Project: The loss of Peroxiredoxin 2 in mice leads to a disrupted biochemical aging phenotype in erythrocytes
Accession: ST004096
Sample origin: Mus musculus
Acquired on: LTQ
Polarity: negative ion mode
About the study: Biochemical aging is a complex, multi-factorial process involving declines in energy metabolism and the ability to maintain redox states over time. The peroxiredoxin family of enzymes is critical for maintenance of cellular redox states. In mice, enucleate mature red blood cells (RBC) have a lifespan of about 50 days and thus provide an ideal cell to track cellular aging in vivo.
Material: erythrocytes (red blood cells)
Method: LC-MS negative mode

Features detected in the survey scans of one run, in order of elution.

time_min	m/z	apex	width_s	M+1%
5.68	111.2	9.5e3	5	-
5.68	314.2	8.8e3	5	-
5.68	374.8	7.4e3	2	-
5.68	395.0	5.9e3	2	-
5.68	703.7	4.6e3	2	-
5.68	768.4	4.1e3	6	-
5.68	376.2	3.8e3	4	-
5.68	415.2	3.8e3	4	-
5.68	488.7	3.4e3	3	-
5.68	246.3	2.9e3	3	-
5.68	210.1	2.6e3	5	-
5.69	469.4	8.6e3	7	-
5.69	312.4	5.2e3	4	-
5.69	495.2	5.2e3	3	-
5.69	735.4	4.1e3	3	-
5.69	321.5	4.1e3	2	-
5.69	493.8	3.9e3	3	-
5.69	907.8	3.6e3	4	-
5.69	156.3	3.4e3	2	-
5.69	530.3	2.9e3	2	-
5.70	441.5	1.0e4	2	-
5.70	420.7	8.3e3	3	-
5.70	128.2	4.9e3	2	-
5.70	587.6	4.0e3	3	-
5.70	585.5	3.8e3	2	-
5.70	196.1	3.5e3	6	-
5.70	216.3	2.8e3	4	-
5.70	528.4	1.3e4	3	-
5.70	805.5	1.2e4	4	-
5.70	666.6	1.1e4	4	-
5.70	373.3	1.1e4	6	-
5.70	506.2	1.1e4	4	-
5.70	109.1	1.1e4	32	-
5.70	425.4	8.5e3	2	42
5.70	693.7	6.0e3	4	-
5.70	641.6	5.5e3	2	-
5.70	483.4	5.2e3	2	-
5.70	677.9	5.1e3	6	-
5.70	692.9	4.9e3	5	-
5.71	803.7	8.3e3	9	-
5.71	402.3	7.8e3	5	-
5.71	694.9	6.8e3	4	-
5.71	696.1	5.9e3	3	-
5.71	206.2	5.3e3	4	-
5.72	419.5	1.0e4	10	-
5.72	132.2	6.6e3	7	-
5.72	387.3	6.2e3	5	-
5.72	680.6	5.7e3	5	-
5.72	668.7	4.9e3	3	-
5.72	902.7	4.6e3	8	-
5.72	521.4	4.3e3	3	-
5.72	829.7	4.0e3	6	-
5.72	126.1	3.8e3	33	-
5.72	850.3	3.4e3	6	-
5.72	371.3	3.0e3	8	-
5.72	258.4	2.6e3	2	-
5.72	640.5	2.4e3	3	-
5.73	862.7	7.5e3	2	-
5.73	502.4	6.3e3	2	-
5.73	471.4	6.2e3	2	-
5.73	303.4	5.4e3	6	-
5.73	855.6	5.2e3	6	-
5.73	118.2	4.9e3	4	-
5.73	424.4	4.9e3	16	-
5.73	678.7	4.1e3	4	-
5.73	891.1	2.8e3	3	-
5.73	462.6	2.7e3	6	-
5.73	142.2	2.5e3	7	-
5.73	238.2	2.2e3	2	-
5.73	369.3	7.1e3	6	-
5.73	845.2	6.9e3	4	-
5.73	827.8	6.0e3	4	-
5.73	401.5	5.5e3	5	-
5.73	389.1	4.6e3	3	-
5.73	422.3	4.5e3	8	-
5.73	610.9	4.4e3	5	-
5.73	437.2	4.0e3	5	-
5.74	627.3	1.3e4	9	-
5.74	804.8	1.3e4	5	-
5.74	507.5	7.9e3	5	-
5.74	258.9	6.2e3	8	-
5.74	681.2	6.1e3	14	-
5.74	193.2	3.3e3	4	-
5.74	265.2	2.6e3	12	-
5.75	604.1	1.2e4	2	40
5.75	638.6	1.1e4	6	-
5.75	568.0	9.1e3	2	-
5.75	652.6	6.7e3	3	-
5.75	721.4	6.5e3	14	-
5.75	244.2	5.4e3	6	-
5.75	170.3	4.7e3	5	-
5.75	556.5	4.4e3	5	-
5.75	482.3	4.2e3	4	-
5.75	536.5	4.2e3	3	-
5.75	623.7	4.0e3	9	-
5.75	391.8	4.0e3	2	-
5.75	816.5	4.0e3	6	-
5.75	610.6	3.7e3	6	-
5.75	440.7	3.6e3	5	-
5.75	736.5	2.8e3	5	-
5.75	870.4	1.3e4	3	-
5.75	862.1	1.0e4	12	-
5.75	626.0	7.2e3	5	-
5.75	419.3	6.7e3	4	-
5.75	457.3	5.9e3	3	-
5.75	854.4	5.0e3	7	-
5.75	680.1	4.7e3	6	-
5.75	397.9	3.9e3	4	-
5.75	780.5	3.7e3	5	-
5.76	883.1	1.0e4	9	-
5.76	511.8	8.1e3	3	-
5.76	361.5	6.2e3	2	-
5.76	237.2	3.9e3	26	-
5.76	694.5	3.6e3	2	-
5.77	719.6	1.2e4	10	-
5.77	535.8	1.1e4	2	-
5.77	236.3	9.4e3	7	-
5.77	773.6	8.4e3	7	-
5.77	796.3	6.9e3	5	-
5.77	665.8	6.8e3	8	-
5.77	521.7	5.2e3	4	-
5.77	676.7	5.2e3	14	-
5.77	442.5	5.2e3	7	-
5.77	291.2	4.4e3	9	-
5.77	376.4	3.5e3	13	-
5.77	702.7	2.9e3	3	-
5.77	871.2	1.4e4	15	-
5.77	805.3	7.8e3	2	-
5.77	408.3	5.1e3	5	-
5.77	763.5	5.1e3	3	-
5.77	508.4	4.7e3	9	-
5.77	504.7	4.5e3	9	-
5.77	400.2	3.8e3	8	-
5.77	661.6	3.5e3	4	-
5.77	426.6	3.2e3	3	-
5.77	302.4	3.1e3	6	-
5.77	489.4	2.8e3	5	-
5.78	691.7	9.7e3	4	-
5.78	628.3	9.1e3	4	-
5.78	690.1	6.0e3	5	-
5.78	195.1	5.2e3	10	-
5.78	512.2	3.9e3	5	-
5.78	433.3	3.0e3	8	-
5.78	908.3	2.0e3	3	-
5.79	329.3	1.4e4	3	-
5.79	443.3	1.4e4	5	-
5.79	807.8	1.3e4	2	-
5.79	444.3	1.1e4	3	-
5.79	842.4	8.2e3	8	-
5.79	510.4	7.5e3	3	-
5.79	300.4	7.0e3	3	-
5.79	705.7	5.7e3	11	-
5.79	904.8	4.9e3	10	-
5.79	632.8	3.5e3	5	-
5.79	385.5	3.4e3	5	-
5.79	299.4	1.4e4	4	-
5.79	410.5	8.5e3	4	-
5.79	675.8	5.7e3	9	-
5.79	708.8	4.3e3	3	-
5.79	389.1	3.9e3	4	-
5.79	839.2	3.9e3	2	-
5.79	541.7	3.6e3	3	-
5.79	307.3	3.3e3	2	-
5.79	550.4	3.1e3	4	-
5.79	812.3	2.1e3	4	-
5.80	621.6	1.1e4	24	-
5.80	635.7	7.6e3	11	-
5.80	296.4	6.6e3	6	-
5.80	609.2	4.8e3	4	-
5.80	534.3	3.5e3	5	-
5.80	280.4	3.5e3	4	-
5.80	733.6	3.3e3	10	-
5.80	607.4	3.2e3	3	-
5.80	430.8	3.0e3	5	-
5.81	327.4	6.8e3	4	-
5.81	830.4	6.5e3	2	-
5.81	352.5	5.9e3	5	-
5.81	629.4	4.2e3	9	-
5.81	693.7	4.1e3	4	-
5.81	810.2	4.1e3	5	-
5.81	674.6	3.9e3	7	-
5.81	493.3	3.7e3	7	-
5.81	377.3	3.4e3	3	-
5.81	613.7	3.1e3	3	-
5.81	561.6	1.1e4	9	-
5.81	507.4	1.1e4	5	-
5.81	279.3	8.7e3	12	-
5.81	696.8	8.7e3	2	-
5.81	375.4	8.0e3	7	-
5.81	421.3	6.9e3	10	-
5.81	144.2	6.0e3	15	-
5.81	540.5	5.8e3	3	-
5.81	415.2	5.3e3	3	-
5.81	571.5	5.2e3	2	-
5.81	328.4	5.1e3	6	-
5.81	720.9	5.1e3	5	-
5.81	610.5	4.5e3	7	-
5.81	491.4	3.9e3	6	-
5.81	606.4	3.7e3	5	-
5.81	724.7	3.7e3	10	-
